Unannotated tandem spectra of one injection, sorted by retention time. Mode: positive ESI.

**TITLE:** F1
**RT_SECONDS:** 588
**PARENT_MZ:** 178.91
[178.912, 100],[169.906, 5],[161.096, 1],[161.060, 1],[160.945, 1],[138.034, 1],[137.082, 1],[123.958, 1],[123.044, 1],[121.065, 1],
[120.024, 18],[119.086, 1]

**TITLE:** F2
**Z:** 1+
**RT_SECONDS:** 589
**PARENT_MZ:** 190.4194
[178.920, 3],[171.910, 3],[169.906, 6],[168.925, 5],[163.988, 2],[161.961, 3],[149.001, 2],[148.909, 3],[145.977, 3],[138.034, 3],
[120.024, 100]

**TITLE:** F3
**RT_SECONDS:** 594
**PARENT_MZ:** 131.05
[120.024, 75],[112.956, 100],[89.940, 4]

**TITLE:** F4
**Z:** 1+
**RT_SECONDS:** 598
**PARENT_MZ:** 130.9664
[130.966, 54],[120.024, 96],[112.956, 100],[89.940, 2],[86.018, 3]

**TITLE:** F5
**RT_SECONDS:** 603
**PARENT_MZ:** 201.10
[201.104, 3],[191.925, 43],[184.076, 10],[183.059, 3],[182.970, 4],[177.956, 3],[174.958, 3],[170.998, 2],[159.946, 8],[158.964, 4],
[156.948, 7],[145.101, 2],[120.024, 100],[108.044, 95]

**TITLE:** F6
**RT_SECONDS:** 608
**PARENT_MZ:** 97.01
[97.008, 13],[78.997, 100],[60.987, 3]

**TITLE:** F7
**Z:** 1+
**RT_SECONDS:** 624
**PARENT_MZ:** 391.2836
[373.803, 2],[373.766, 2],[372.815, 24],[304.800, 2],[279.159, 4],[149.024, 9],[120.024, 100]

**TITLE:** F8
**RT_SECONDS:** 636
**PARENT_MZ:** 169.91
[169.906, 31],[158.963, 11],[151.966, 3],[151.896, 14],[140.953, 13],[138.035, 2],[129.012, 2],[120.024, 100]

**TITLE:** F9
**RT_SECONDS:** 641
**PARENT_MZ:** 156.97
[139.076, 4],[138.964, 62],[138.034, 3],[126.955, 3],[122.972, 3],[120.024, 100],[113.964, 4],[113.018, 3],[112.976, 5],[94.966, 18]

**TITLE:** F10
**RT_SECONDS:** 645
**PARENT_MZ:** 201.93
[201.927, 100],[192.922, 23],[191.925, 1],[160.945, 1],[120.024, 10],[108.044, 7]

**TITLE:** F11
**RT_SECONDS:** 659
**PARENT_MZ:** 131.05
[120.024, 99],[112.956, 100],[89.940, 3]

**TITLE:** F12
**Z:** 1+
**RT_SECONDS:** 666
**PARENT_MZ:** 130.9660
[130.966, 57],[120.024, 92],[112.956, 100],[89.940, 3]

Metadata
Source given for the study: environmental samples
Instrument: LTQ Orbitrap Velos Pro
Study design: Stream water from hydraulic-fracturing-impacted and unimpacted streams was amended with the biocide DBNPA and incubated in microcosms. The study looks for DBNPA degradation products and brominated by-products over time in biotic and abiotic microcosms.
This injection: treatment: DBNPA biocide; microcosm type: biotic; health: hydraulic fracturing impacted; time: day 0; material: stream water; setting: Laurel stream
Title: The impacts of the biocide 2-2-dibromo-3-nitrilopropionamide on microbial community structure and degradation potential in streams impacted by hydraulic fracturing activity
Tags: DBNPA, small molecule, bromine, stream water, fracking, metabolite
